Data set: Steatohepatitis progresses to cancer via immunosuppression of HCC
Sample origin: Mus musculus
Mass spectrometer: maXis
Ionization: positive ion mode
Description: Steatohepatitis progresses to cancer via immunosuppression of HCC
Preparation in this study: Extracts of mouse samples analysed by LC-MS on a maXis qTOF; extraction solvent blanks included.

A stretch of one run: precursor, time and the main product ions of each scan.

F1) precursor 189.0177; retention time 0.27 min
strong (>30%): 189.017 171.150
medium (5-30%): 100.075 142.038 172.153 114.091 131.119 95.060
weak (<5%): 101.080 170.031 173.093 130.086 124.025 168.031 125.983 178.057 130.047 131.021 129.056 86.994 120.068 155.016 152.074 85.073 105.004 124.074 129.006 184.122 147.015 156.095 165.051 84.081 122.925 154.089 174.003 143.081

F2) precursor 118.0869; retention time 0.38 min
strong (>30%): 118.087
medium (5-30%): 92.519

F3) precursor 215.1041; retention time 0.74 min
strong (>30%): 215.101 197.096
medium (5-30%): 184.111 179.078 191.974 148.077 152.021 171.008 199.030 205.044 115.041 87.032 132.958 212.048 181.097 114.053 127.084 133.078 155.051 109.079 162.065 182.112 209.983 213.153 121.105 123.080 138.054 189.073 196.097 186.114 192.117 139.039 170.048 129.994 130.087 153.050

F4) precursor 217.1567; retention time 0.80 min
strong (>30%): 217.158
medium (5-30%): 184.063 114.069 170.096 129.851 84.083 150.965 149.014 202.963 130.085 171.089 173.974 176.989 121.066 163.043 165.009 207.049 115.126 84.960 147.114 161.075 172.011 192.129 201.814 151.007 116.069 195.021 200.130
weak (<5%): 191.999 153.056 183.068

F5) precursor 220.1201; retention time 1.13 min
strong (>30%): 220.121 202.147
medium (5-30%): 173.128 184.092 149.013 120.081 146.089 132.106 202.103 148.095 184.137 136.075 204.074 142.085 131.082 149.136 196.935 149.095 184.062 192.980
weak (<5%): 202.074 90.056 85.065 176.077 133.077 138.065 150.066 187.098 210.988 202.038 145.105 128.114

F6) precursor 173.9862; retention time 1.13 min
strong (>30%): 129.994 173.986 150.972 138.094 131.032 139.073 137.052 154.024 134.998 140.067 156.113 129.070 142.991 147.048 155.081 130.075 167.972 86.094 155.050 84.958 155.959 156.079 170.083
medium (5-30%): 157.077 115.041 146.058 150.015 100.992

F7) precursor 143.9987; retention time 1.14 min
strong (>30%): 144.002 99.045 98.058 135.000 132.049 84.956 127.025
medium (5-30%): 99.064 116.992 126.034 125.984 140.985 98.977 97.063 116.961

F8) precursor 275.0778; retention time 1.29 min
strong (>30%): 159.028 112.076
medium (5-30%): 257.110 258.062 174.140 199.158 238.074 138.052 176.090 103.056 185.087 133.095 260.156 211.067 273.150 128.001 214.080 258.135 157.056 238.099 160.027 169.048 172.099 167.076 205.041 168.070 196.036 209.093 236.944 101.007 158.117 172.148 215.107 239.063 209.129 214.147

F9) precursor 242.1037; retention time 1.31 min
strong (>30%): 127.052 242.101
medium (5-30%): 222.771 182.036 209.127 129.059 118.084 85.027 164.990 172.079 178.083 207.109 145.005 114.094 117.042 117.054 124.078 172.106 219.015 180.065 153.064 167.039 213.037 144.925 192.990 193.048 211.102 217.987 138.092 187.090 207.087 160.040 235.977 159.002 169.053 154.943

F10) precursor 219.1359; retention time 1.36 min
strong (>30%): 219.137 202.107 202.145 86.096
medium (5-30%): 125.031 191.157 173.028 146.069 172.099 160.105 187.132 141.058 171.077 178.094 131.080 132.103 174.099 116.033 158.062 179.006 132.062 146.998 164.106 195.020 126.061 173.128 175.104 184.096 200.093 201.128 98.023 90.046

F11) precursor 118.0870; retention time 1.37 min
strong (>30%): 118.085
medium (5-30%): 116.006

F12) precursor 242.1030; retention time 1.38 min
strong (>30%): 127.050
medium (5-30%): 99.045 126.105 240.115 110.026 115.080 178.089 91.068 192.074 132.101 151.073 128.054 174.104 173.986 213.056 162.059 226.120 149.109 207.053 114.086 224.101 140.084 157.055 195.058 186.098

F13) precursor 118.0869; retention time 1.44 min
strong (>30%): 118.089
medium (5-30%): 99.045 98.980

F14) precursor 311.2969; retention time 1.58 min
strong (>30%): 311.294 247.244 149.136 135.122 265.253 213.124 295.130 81.069 180.066 197.128 95.084 245.226 309.146 157.080 291.147 294.144 86.096 266.252 295.162
medium (5-30%): 83.086 84.081 121.029 278.069 93.074 163.149 245.246 296.089 121.104 132.099 161.126 238.159 132.082 191.116 253.154 265.232 283.060

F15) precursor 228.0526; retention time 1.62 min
strong (>30%): 228.056
medium (5-30%): 154.053 139.040 133.028 183.052 212.088 110.058 182.047 113.035 210.045 116.072 138.058 156.072 209.069 145.096 165.072 170.881 210.081 220.112 124.049 166.127 139.111 207.064 95.062 153.107 164.031 164.083 168.064 195.084
weak (<5%): 152.059 195.139 200.058 211.105 180.123 180.976 206.080

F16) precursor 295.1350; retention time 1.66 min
strong (>30%): 280.118 120.081 295.134 234.115 293.152
medium (5-30%): 276.149 84.080 252.127 262.112 293.114 165.055 194.123 161.071 136.076 129.101 276.112 132.102 167.057 192.025 126.058 208.137 216.102 235.124 121.082 275.170 189.091 200.107 279.121 253.144 114.067 115.057 260.108 169.089 224.141 248.126 137.054

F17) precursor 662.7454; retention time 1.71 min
strong (>30%): 204.090 291.121 186.079 581.717 582.223 662.746 126.056
medium (5-30%): 222.101 471.674 572.710 144.068 273.112 196.062 471.176 418.182 573.216 138.055 436.200 168.070 214.071 292.124 407.177 113.022 166.053 223.107 226.075 205.089 145.049 582.719 85.027 384.153 178.051 563.703 170.086 462.172
weak (<5%): 366.147

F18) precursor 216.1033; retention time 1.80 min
strong (>30%): 216.105 121.066
medium (5-30%): 122.068 198.080 200.090 163.130 172.140 110.071 181.005 155.072 128.969 214.131 175.121 174.077 132.077 147.013 201.064 95.088 141.084 170.063 118.058 152.072 186.862 186.141 96.040 198.039 203.125 177.124 84.044 151.074 186.088 160.080 183.068

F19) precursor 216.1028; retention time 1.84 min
strong (>30%): 121.067
medium (5-30%): 152.110 197.094 160.058 172.141 151.080 100.067 171.093 185.054 202.087 101.081 200.092 142.089 147.091 194.086 98.978 150.080 167.055 176.084 189.081 195.123 199.054 95.062 186.099 96.060 149.008 153.008 96.046 187.970 103.048 130.084 185.132

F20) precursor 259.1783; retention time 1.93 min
strong (>30%): 259.179
medium (5-30%): 200.128 242.093 84.083 160.107 242.121 132.104 142.101 140.110 199.139 159.095 86.094 147.121 191.053 222.059 181.102 199.065
weak (<5%): 128.065 133.062 140.148 235.099 114.062 153.048 158.122 187.114 215.874 143.120 155.815 204.113 130.050 198.129 217.110 146.031 230.023

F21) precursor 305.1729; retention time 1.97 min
strong (>30%): 305.174 146.084 303.196 86.098 126.091 286.111 132.101 303.124
medium (5-30%): 286.139 289.159 215.143 130.084 218.131 236.091 174.057 188.083 179.065 235.137 297.158 214.142 178.048 230.160 216.035 208.104 150.059 285.151 128.045 265.066 285.111 285.096 128.070 262.163 271.070 303.229 183.006 187.178

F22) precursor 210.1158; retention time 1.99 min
strong (>30%): 210.115
medium (5-30%): 136.078 96.045 193.086
weak (<5%): 86.096 147.046 177.103 121.081 156.076 130.084 194.043 107.049 128.025 191.040 97.049 140.041 144.047 175.028 175.158 192.163 191.092 155.075 124.075 127.079 188.135 151.079 164.106 167.093 85.085 113.110 121.068 179.098 183.130 198.955 141.102 196.055

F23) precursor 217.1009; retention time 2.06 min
strong (>30%): 144.082 217.100
medium (5-30%): 145.086 113.058 181.085 164.026 151.095 86.095 184.130 155.111 112.087 165.010 215.070 157.089 128.079 143.078 146.065 146.096 170.079 203.070 155.017 193.137 140.159 194.029 104.073 149.097 147.077 191.133 163.024
weak (<5%): 130.065 168.073 198.116 199.146

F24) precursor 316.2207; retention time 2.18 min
strong (>30%): 268.130 86.096 314.140 307.678 84.080 162.057 314.176 102.092 199.149 298.679 226.119 128.072 283.160 203.143 269.136 277.095 184.107 277.130 127.048 171.152 308.188 225.160 242.092 123.120 299.102 138.065 227.124 116.071 159.113 131.118 299.133 198.081 278.100 99.054 141.066 213.060

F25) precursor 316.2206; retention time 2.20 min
strong (>30%): 314.151 268.132 199.148 162.091 86.095 269.132 226.121 277.137 173.128 132.104 211.101 169.066 272.128 299.100 200.147 296.127 212.079 300.128 149.061 163.038 136.074 151.127 156.076 296.164 201.128 270.147 280.126 300.105 116.070 310.136 215.141 139.084 128.110 159.114

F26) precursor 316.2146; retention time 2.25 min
strong (>30%): 316.216 102.091
medium (5-30%): 314.158 187.106 314.194 173.127 314.108 296.099 300.135 159.117 152.079 301.080 265.128 297.100 219.069 299.110 138.059 284.107 280.110 120.064 133.089 273.156 149.121 189.128 268.127 238.092 211.126 214.075 310.189 274.180 281.075 173.078 200.101 227.115 298.136 114.063

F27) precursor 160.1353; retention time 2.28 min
strong (>30%): 160.134 86.096
medium (5-30%): 114.093 87.098 101.025
weak (<5%): 142.053 114.124 109.065 132.008 131.976

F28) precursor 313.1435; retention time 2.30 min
strong (>30%): 114.067 253.117 313.146 208.095 311.162
medium (5-30%): 278.101 311.298 236.093 311.125 311.189 86.095 277.121 84.080 160.073 266.185 252.080 141.065 162.070 194.061 136.079 111.080 120.045 185.088 297.150 305.167 251.095 135.119 115.063 130.089 172.087 194.118 206.122 297.198 118.067 311.086 276.138

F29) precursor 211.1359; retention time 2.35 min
strong (>30%): 211.136
medium (5-30%): 193.125 165.132 105.071 151.114 167.063 91.054 167.112 175.120 180.117 202.076 120.082 152.118 133.103 160.126 155.072 164.076 124.076 171.044 131.003 162.107 102.054 81.067 176.112 97.062 143.025 192.055 146.063 193.084 196.804 201.789 84.043 169.121 174.016

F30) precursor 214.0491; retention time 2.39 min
strong (>30%): 214.051
medium (5-30%): 162.131 190.087 199.062 157.069 170.158 195.108 162.075 152.130 161.055 188.030 159.080 156.082 155.069 172.981 139.006 128.054 185.071 197.120 124.036 154.058 207.040 183.073 164.072 173.137 174.051 209.773 107.050

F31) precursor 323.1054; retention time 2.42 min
strong (>30%): 162.057 191.087
medium (5-30%): 303.140 163.061 114.055 192.089 193.085 120.049 321.150 149.078
weak (<5%): 304.140

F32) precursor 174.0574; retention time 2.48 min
strong (>30%): 146.061
medium (5-30%): 143.054 152.061 132.048 147.064 128.108 128.047 151.019 110.983 164.121 86.101 138.064 148.066 87.098 122.032 155.067
weak (<5%): 142.079 107.063 119.085 151.096 146.154 131.086

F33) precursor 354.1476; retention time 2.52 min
strong (>30%): 354.145 150.058 152.073 281.131 352.180 84.080
medium (5-30%): 352.223 249.104 191.071 225.109 130.069 352.107 207.073 292.156 263.123 307.175 266.035 188.067 188.079 243.098 96.047 255.065 275.109 189.113 248.098 264.176 280.111 210.117 294.169 163.088 221.092 318.099 137.078 211.069 336.184 151.063

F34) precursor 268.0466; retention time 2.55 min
strong (>30%): 255.058 246.049 235.171 138.039 133.102 94.064 211.048 253.185 175.152
medium (5-30%): 223.170 107.085 219.062 123.117 221.131 95.085 123.083 124.009 162.096 163.147 146.064 166.026 151.039 192.040 225.053 251.136 120.043 235.134 121.104 173.135 152.072 217.162 194.127 248.099 169.123 178.132 157.030

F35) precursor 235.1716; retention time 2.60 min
strong (>30%): 235.173
medium (5-30%): 133.102 119.086 107.084 191.141 175.149 199.156 135.119 95.087 173.133 121.065 109.104 155.057 130.102 217.157 189.132 104.061 161.092 219.022 105.076 141.094 192.110 218.166 225.113
weak (<5%): 188.144 160.083 176.027 189.022 203.142 93.072 120.049 189.164 220.114 125.101 161.059 168.054

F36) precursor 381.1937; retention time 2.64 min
strong (>30%): 379.223 363.186 381.199 379.182 255.174 317.173 86.096 165.057 207.116 329.177 337.206 218.120 271.173 365.164 121.065 214.130 224.122 253.155 149.061 198.049 193.092 375.177 379.062 291.119 296.077 343.119
medium (5-30%): 241.162 131.068 197.133 345.140 364.225 134.061 240.053 254.769 364.191 289.174

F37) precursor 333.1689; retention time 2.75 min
strong (>30%): 333.168 291.145 302.134 259.123 245.092
medium (5-30%): 84.082 201.123 315.108 173.128 174.092 171.088 315.163 86.094 245.190 161.076 331.170 81.033 188.074 299.161 172.076 265.112 269.157 292.158 303.084 162.057 250.054 331.163 104.056 173.095 116.033 210.136 230.090 132.045 166.091 168.106 178.057

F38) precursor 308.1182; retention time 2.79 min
strong (>30%): 306.183 174.042
medium (5-30%): 159.082 162.022 208.029 167.084 144.011 178.034 261.120 190.020 246.138 289.151 119.086 177.053 189.146 233.141 164.038 261.160 265.070 149.110 290.111 290.147 210.111 260.120 214.114 219.063 242.105 262.086 271.147 105.072 162.004 206.011 263.245 190.056 292.108 235.136

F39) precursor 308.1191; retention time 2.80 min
strong (>30%): 306.182 308.122 190.018 260.121 291.099 265.067 261.106 271.150 159.086 178.031 174.041 162.024
medium (5-30%): 95.088 213.106 290.175 91.056 219.060 275.121 88.037 196.122 84.078 211.139 245.151 245.232 243.158 290.110 144.014 246.120 247.255 208.032 273.181 176.063 262.165 149.074 261.166 287.074

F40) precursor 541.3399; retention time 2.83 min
strong (>30%): 541.340
medium (5-30%): 206.121 257.093 539.247 393.290 171.154 539.202 539.276 100.075 213.129 507.503
weak (<5%): 236.118 539.319 219.068 220.140 191.084 395.204 532.694 180.047 311.093 207.119 245.129 359.178 146.070 201.125 188.048 226.076 254.133 270.103 303.087 164.128 217.176 235.113 353.257 538.286 538.678
